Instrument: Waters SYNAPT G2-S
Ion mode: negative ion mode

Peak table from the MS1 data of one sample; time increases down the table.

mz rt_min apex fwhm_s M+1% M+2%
389.145 4.18 2.1e3 7 - -
375.167 4.18 9.0e2 9 - -
193.036 4.18 8.2e2 4 - -
491.082 4.18 6.9e2 5 - -
228.125 4.18 6.8e2 5 - -
516.176 4.18 6.7e2 4 - -
186.113 4.18 6.2e2 4 - -
511.055 4.18 3.1e2 15 - -
554.109 4.18 3.1e2 14 - -
305.124 4.20 1.3e3 5 - -
383.172 4.20 7.2e2 6 24 -
199.097 4.20 6.9e2 8 - -
453.174 4.20 4.8e2 9 - -
519.152 4.20 4.3e2 8 - -
196.885 4.20 3.7e2 28 - -
263.129 4.22 2.9e3 5 - -
266.103 4.22 2.5e3 6 - -
219.139 4.22 1.1e3 5 - -
289.129 4.22 9.8e2 5 - -
139.076 4.22 8.0e2 5 - -
405.213 4.22 7.9e2 6 - -
609.092 4.22 6.6e2 5 - -
511.123 4.22 5.6e2 5 - -
240.124 4.22 3.9e2 8 - -
214.108 4.24 3.7e3 6 - -
587.110 4.24 3.3e3 6 24 -
334.059 4.24 1.6e3 6 - -
201.113 4.24 7.1e2 6 - -
345.156 4.24 5.5e2 7 - -
297.170 4.24 3.6e2 7 - -
281.103 4.24 3.1e2 9 - -
137.024 4.26 1.7e3 8 - -
173.082 4.26 1.1e3 3 - -
377.182 4.26 9.0e2 6 - -
236.083 4.26 7.7e2 11 - -
265.144 4.26 4.6e2 9 - -
557.120 4.26 3.9e2 10 - -
251.129 4.28 1.1e3 6 - -
371.174 4.28 8.0e2 9 - -
481.137 4.28 6.0e2 6 - -
314.059 4.28 5.5e2 9 - -
249.078 4.28 5.0e2 4 - -
429.178 4.28 3.7e2 5 - -
389.146 4.30 3.1e3 5 24 14
184.098 4.30 1.3e3 6 - -
243.123 4.30 9.1e2 7 - -
428.195 4.30 8.5e2 3 - -
278.104 4.30 7.2e2 4 - -
429.213 4.30 5.8e2 4 45 -
399.130 4.30 5.6e2 7 - -
509.096 4.30 4.4e2 6 - -
391.198 4.30 4.3e2 4 - -
691.191 4.30 3.3e2 10 - -
479.119 4.30 3.2e2 7 - -
324.043 4.30 3.1e2 4 - -
194.082 4.31 3.1e3 4 - -
359.171 4.31 1.1e3 7 18 -
637.048 4.31 7.0e2 5 - -
473.109 4.31 5.7e2 3 - -
213.113 4.31 4.2e2 9 - -
186.930 4.31 3.2e2 13 - -
171.102 4.33 3.6e3 4 - -
903.295 4.33 3.3e3 4 - -
311.056 4.33 2.8e3 5 20 -
522.203 4.33 2.6e3 9 21 8
268.038 4.33 1.5e3 5 - -
851.117 4.33 1.3e3 4 52 25
593.061 4.33 1.2e3 5 - -
268.156 4.33 1.2e3 4 - -
463.126 4.33 7.1e2 6 24 -
556.115 4.33 7.0e2 13 - -
347.172 4.33 5.7e2 7 - -
617.026 4.33 4.9e2 4 - -
335.057 4.33 3.7e2 6 - -
127.113 4.33 3.5e2 4 - -
771.384 4.35 4.7e3 4 36 -
453.176 4.35 2.3e3 5 - -
361.151 4.35 2.2e3 4 - -
483.155 4.35 2.1e3 4 - -
521.111 4.35 6.0e2 4 - -
255.144 4.35 5.6e2 5 - -
567.109 4.35 4.8e2 6 - -
619.071 4.35 4.4e2 4 - -
433.116 4.36 7.8e2 6 - -
153.091 4.36 7.5e2 7 - -
741.186 4.36 6.5e2 3 - -
485.111 4.36 4.9e2 7 - -
515.149 4.36 4.6e2 7 - -
259.110 4.36 4.2e2 4 - -
358.135 4.36 3.4e2 8 - -
315.183 4.36 3.0e2 10 - -
254.141 4.38 1.4e3 9 - -
243.081 4.38 9.9e2 5 - -
219.064 4.38 4.2e2 3 - -
292.118 4.38 4.0e2 7 - -
277.166 4.38 3.6e2 8 - -
273.078 4.38 3.3e2 10 - -
443.192 4.38 3.2e2 25 - -
270.135 4.40 3.9e3 6 19 -
277.130 4.40 1.9e3 5 - -
284.151 4.40 1.3e3 6 - -
199.097 4.40 9.7e2 7 - -
175.025 4.40 9.2e2 5 - -
465.071 4.40 8.0e2 4 - -
113.024 4.40 7.7e2 6 - -
236.093 4.40 5.4e2 32 - -
169.086 4.40 4.6e2 5 - -
433.209 4.40 3.8e2 7 - -
255.066 4.43 3.2e3 20 - -
385.151 4.43 1.1e3 8 25 -
309.063 4.43 9.8e2 5 - -
244.156 4.43 7.4e2 5 - -
186.113 4.43 7.1e2 7 - -
405.177 4.43 5.7e2 8 - -
337.025 4.43 5.3e2 10 - -
407.195 4.43 4.9e2 5 - -
280.119 4.43 4.0e2 6 - -
525.040 4.43 3.5e2 7 - -
321.156 4.44 2.8e3 5 18 -
485.167 4.44 1.2e3 6 - -
223.061 4.44 6.6e2 7 - -
489.068 4.44 6.4e2 6 - -
271.192 4.44 5.6e2 5 - -
337.021 4.44 5.3e2 10 - -
245.139 4.44 5.0e2 9 - -
271.156 4.44 4.5e2 36 - -
409.208 4.44 4.4e2 8 - -
509.047 4.44 3.8e2 12 - -
325.167 4.44 3.6e2 6 - -
273.173 4.44 3.1e2 9 - -
454.974 4.44 3.0e2 17 - -
380.175 4.46 1.5e3 10 20 -
223.098 4.46 8.2e2 5 - -
373.188 4.46 8.1e2 5 - -
529.137 4.46 7.4e2 4 24 -
306.138 4.46 7.4e2 6 - -
231.123 4.46 5.5e2 8 - -
265.145 4.46 5.4e2 7 - -
337.009 4.46 3.1e2 8 - -
435.225 4.48 2.2e3 5 23 -
689.006 4.48 8.6e2 9 41 -
256.070 4.48 5.6e2 16 - -
381.158 4.48 3.2e2 13 - -
203.129 4.50 3.0e3 5 - -
254.104 4.50 1.3e3 4 - -
230.140 4.50 1.1e3 5 - -
185.118 4.50 8.8e2 5 - -
194.046 4.50 8.4e2 5 - -
656.297 4.50 8.1e2 6 53 -
150.056 4.50 5.7e2 4 - -
261.114 4.50 5.4e2 4 - -
174.956 4.50 5.0e2 11 - -
196.052 4.50 4.8e2 22 - -
361.187 4.50 4.6e2 11 - -
285.171 4.50 3.8e2 8 - -
197.060 4.50 3.8e2 20 - -
333.666 4.50 3.5e2 11 - -
260.875 4.50 3.3e2 14 - -
167.050 4.50 3.1e2 24 - -
452.958 4.51 2.5e3 22 24 -
195.045 4.51 1.1e3 21 - -
373.151 4.51 1.0e3 7 35 -
425.146 4.51 8.6e2 6 - -
283.119 4.51 7.7e2 4 - -
180.913 4.51 7.3e2 5 - -
241.145 4.51 6.5e2 4 - -
208.053 4.51 5.2e2 27 - -
238.891 4.51 4.6e2 10 - -
333.654 4.51 4.3e2 9 - -
429.178 4.51 3.5e2 5 - -
462.967 4.51 3.4e2 8 - -
333.736 4.51 3.2e2 17 - -
417.214 4.51 3.0e2 5 - -
225.055 4.53 1.0e3 27 14 -
399.085 4.53 7.5e2 4 - -
333.700 4.53 4.8e2 20 - -
473.074 4.55 2.3e3 8 25 -
260.096 4.55 2.3e3 35 22 7
269.139 4.55 2.0e3 4 - -
273.171 4.55 1.3e3 5 19 -
223.040 4.55 1.3e3 24 - -
224.047 4.55 1.3e3 24 - -
237.124 4.55 6.8e2 5 - -
695.178 4.55 6.2e2 11 54 -
450.077 4.55 5.8e2 5 - -
299.187 4.55 4.5e2 7 - -
381.135 4.55 3.4e2 4 - -
691.021 4.55 3.3e2 9 - -
367.050 4.55 3.1e2 7 - -
691.124 4.55 3.0e2 27 - -
198.114 4.56 3.4e3 6 15 -
336.143 4.56 2.7e3 5 20 -
243.125 4.56 1.9e3 12 - -
624.156 4.56 1.9e3 5 - -
351.019 4.56 1.7e3 27 - -
155.107 4.56 1.3e3 5 - -
404.079 4.56 1.2e3 5 15 -
209.061 4.56 1.1e3 25 - -
297.041 4.56 8.8e2 6 - -
502.040 4.56 8.4e2 5 - -
539.325 4.56 8.3e2 5 - -
398.113 4.56 7.9e2 5 - -
689.007 4.56 7.3e2 12 - -
419.036 4.56 7.2e2 6 25 -
386.190 4.56 6.2e2 3 - -
403.198 4.56 4.9e2 6 - -
413.079 4.56 4.5e2 5 - -
593.025 4.56 4.1e2 4 - -
410.088 4.56 3.5e2 4 - -
333.603 4.56 3.2e2 11 - -
524.026 4.56 3.0e2 5 - -
336.026 4.58 1.8e3 22 - -
387.166 4.58 1.7e3 5 - -
243.123 4.58 1.4e3 15 - -
551.275 4.58 1.1e3 6 25 -
433.115 4.58 1.1e3 5 - -
403.163 4.58 6.6e2 7 39 -
508.055 4.58 6.4e2 5 - -
369.084 4.58 4.8e2 4 - -
624.143 4.58 4.7e2 8 - -
252.043 4.58 4.7e2 22 - -
509.226 4.58 4.6e2 8 - -
510.048 4.58 3.2e2 10 - -
212.045 4.58 3.0e2 14 - -
171.102 4.61 1.2e3 5 - -
373.188 4.61 6.0e2 5 - -
291.093 4.61 4.7e2 9 - -
218.906 4.61 3.8e2 45 - -
333.527 4.61 3.7e2 7 - -
349.187 4.61 3.6e2 7 - -
142.123 4.63 3.6e3 5 - -
383.172 4.63 2.6e3 6 - -
505.100 4.63 2.5e3 6 26 -
542.112 4.63 1.9e3 4 - -
329.067 4.63 1.3e3 6 - -
319.140 4.63 9.6e2 5 - -
215.002 4.63 9.1e2 15 - -
267.124 4.63 8.8e2 7 - -
286.039 4.63 8.7e2 6 - -
515.167 4.63 8.0e2 3 - -
508.223 4.63 7.9e2 10 - -
431.193 4.63 7.1e2 7 - -
363.166 4.63 5.5e2 6 - -
322.037 4.63 4.9e2 4 - -
376.144 4.63 4.3e2 15 - -
426.147 4.63 4.1e2 7 - -
232.996 4.63 4.0e2 8 - -
603.069 4.63 3.4e2 5 - -
435.225 4.64 2.7e3 6 - -
336.008 4.64 1.8e3 25 - -
254.101 4.64 1.4e3 7 - -
269.038 4.64 9.8e2 5 - -
316.072 4.64 9.3e2 7 - -
368.034 4.64 6.2e2 4 - -
395.165 4.66 2.3e3 4 27 -
419.998 4.66 6.4e2 6 - -
295.130 4.66 6.3e2 4 - -
271.063 4.66 4.2e2 20 - -
254.140 4.68 3.8e3 4 13 -
465.200 4.68 1.0e3 5 - -
247.839 4.68 6.4e2 48 - -
374.090 4.68 6.3e2 5 - -
281.139 4.68 3.9e2 6 - -
461.206 4.68 3.5e2 4 - -
333.645 4.68 3.4e2 16 - -
365.033 4.70 1.6e3 17 22 -
285.078 4.70 7.3e2 8 - -
285.171 4.70 5.7e2 6 - -
352.023 4.70 4.1e2 25 - -
411.204 4.70 3.6e2 6 - -
419.099 4.71 2.1e3 4 21 -
383.078 4.71 7.3e2 4 - -
165.091 4.71 4.0e2 5 - -
511.055 4.71 4.0e2 18 - -
553.110 4.71 3.5e2 7 - -
291.089 4.71 3.2e2 21 - -
454.957 4.71 3.0e2 23 - -
263.129 4.73 4.8e3 5 19 -
219.139 4.73 1.4e3 5 - -
475.089 4.73 1.3e3 7 23 -
563.179 4.73 1.3e3 6 46 -
433.208 4.73 5.9e2 9 - -
612.203 4.73 5.8e2 7 - -
331.117 4.73 5.2e2 5 - -
334.133 4.73 4.1e2 35 - -
218.979 4.73 3.7e2 25 - -
121.066 4.73 3.6e2 4 - -
514.236 4.75 2.1e3 9 29 12
243.103 4.75 1.9e3 5 - -
389.146 4.75 1.4e3 7 20 -
282.136 4.75 1.3e3 6 - -
199.098 4.75 1.3e3 6 - -
247.059 4.75 1.2e3 5 - -
217.123 4.75 8.1e2 5 - -
381.063 4.75 7.7e2 6 - -
201.113 4.75 5.7e2 9 - -
137.097 4.75 4.9e2 6 - -
213.113 4.75 3.1e2 9 - -
361.151 4.76 3.6e3 5 - -
387.204 4.76 3.4e3 6 21 -
184.098 4.76 1.0e3 7 - -
199.113 4.76 5.3e2 5 - -
238.109 4.76 4.1e2 7 - -
525.274 4.76 3.7e2 9 - -
245.140 4.76 3.3e2 10 - -
454.967 4.76 3.3e2 8 - -
482.968 4.76 3.2e2 14 - -
198.114 4.79 2.7e3 6 - -
383.172 4.79 1.5e3 5 - -
363.167 4.79 1.2e3 7 - -
244.156 4.79 3.9e2 5 - -
279.135 4.79 3.8e2 5 - -
265.145 4.81 1.2e3 6 - -
447.130 4.81 9.6e2 7 30 -
405.178 4.81 8.2e2 6 - -
240.043 4.81 5.9e2 28 - -
375.166 4.81 4.4e2 11 - -
385.188 4.83 1.8e3 8 27 -
268.038 4.83 1.5e3 36 - -
509.041 4.83 7.8e2 40 - -
253.145 4.83 7.0e2 7 - -
461.109 4.83 5.0e2 7 - -
477.137 4.83 3.1e2 5 - -
347.172 4.84 3.1e3 5 24 -
361.188 4.84 2.2e3 5 - -
377.199 4.84 1.4e3 5 - -
365.016 4.84 1.0e3 25 - -
343.086 4.84 9.8e2 4 - -
265.144 4.84 7.4e2 11 - -
337.124 4.84 5.7e2 4 - -
316.123 4.84 4.7e2 8 - -
255.161 4.84 3.9e2 8 - -
241.882 4.84 3.0e2 8 - -
431.232 4.84 3.0e2 9 - -
364.022 4.86 2.7e3 30 - -
473.145 4.86 8.0e2 4 - -
459.096 4.86 6.2e2 6 - -
421.115 4.86 4.4e2 16 - -
212.047 4.86 4.1e2 26 - -
186.113 4.88 3.2e3 5 7 -
359.118 4.88 1.8e3 5 - -
586.129 4.88 1.3e3 5 - -
431.192 4.88 6.8e2 6 - -
261.101 4.88 3.3e2 8 - -
193.035 4.88 3.1e2 19 - -
283.062 4.90 4.6e3 28 - -
321.156 4.90 1.0e3 9 - -
284.151 4.90 8.0e2 5 - -
384.024 4.90 6.3e2 5 - -
301.149 4.90 5.4e2 4 - -
291.093 4.90 4.7e2 13 - -
134.894 4.90 4.3e2 21 - -
201.112 4.90 4.0e2 5 - -
791.433 4.90 3.8e2 4 - -
278.881 4.90 3.5e2 13 - -
792.432 4.90 3.3e2 5 - -
457.144 4.91 1.6e3 4 21 -
433.209 4.91 1.5e3 5 33 -
210.077 4.91 9.6e2 4 - -
242.139 4.91 7.7e2 6 - -
232.995 4.91 6.8e2 23 - -
472.164 4.91 5.9e2 7 - -
391.198 4.91 5.8e2 9 - -
299.056 4.91 4.4e2 8 - -
191.020 4.91 4.2e2 30 - -
254.140 4.91 4.1e2 6 - -
290.107 4.91 3.6e2 29 - -
458.160 4.91 3.4e2 10 - -
441.176 4.93 5.1e3 6 21 7
211.043 4.93 3.2e3 21 - -
323.162 4.93 1.6e3 6 - -
411.167 4.93 1.1e3 6 - -
409.164 4.93 1.1e3 5 - -
262.112 4.93 9.9e2 20 - -
515.119 4.93 9.3e2 6 33 -
395.170 4.93 9.1e2 6 - -
524.067 4.93 8.8e2 5 33 -
439.161 4.93 8.0e2 6 - -
473.112 4.93 7.6e2 4 - -
509.105 4.93 6.3e2 7 53 -
393.161 4.93 5.8e2 6 - -
179.056 4.93 5.4e2 7 - -
607.071 4.93 5.0e2 5 - -
419.194 4.93 4.9e2 5 - -
381.102 4.95 1.6e3 17 26 -
364.145 4.95 4.8e2 8 - -
577.121 4.95 4.3e2 11 - -
113.024 4.95 4.0e2 11 - -
554.109 4.95 3.2e2 9 - -
357.005 4.95 3.0e2 25 - -
240.124 4.98 3.6e3 6 - -
219.139 4.98 8.9e2 6 - -
284.065 4.98 7.6e2 30 - -
427.197 4.98 7.1e2 10 - -
315.103 4.98 4.0e2 24 - -
355.141 4.98 4.0e2 6 - -
372.147 4.98 3.7e2 5 - -
331.116 4.98 3.6e2 4 - -
383.081 4.98 3.6e2 10 - -
456.159 4.99 3.3e3 16 23 -
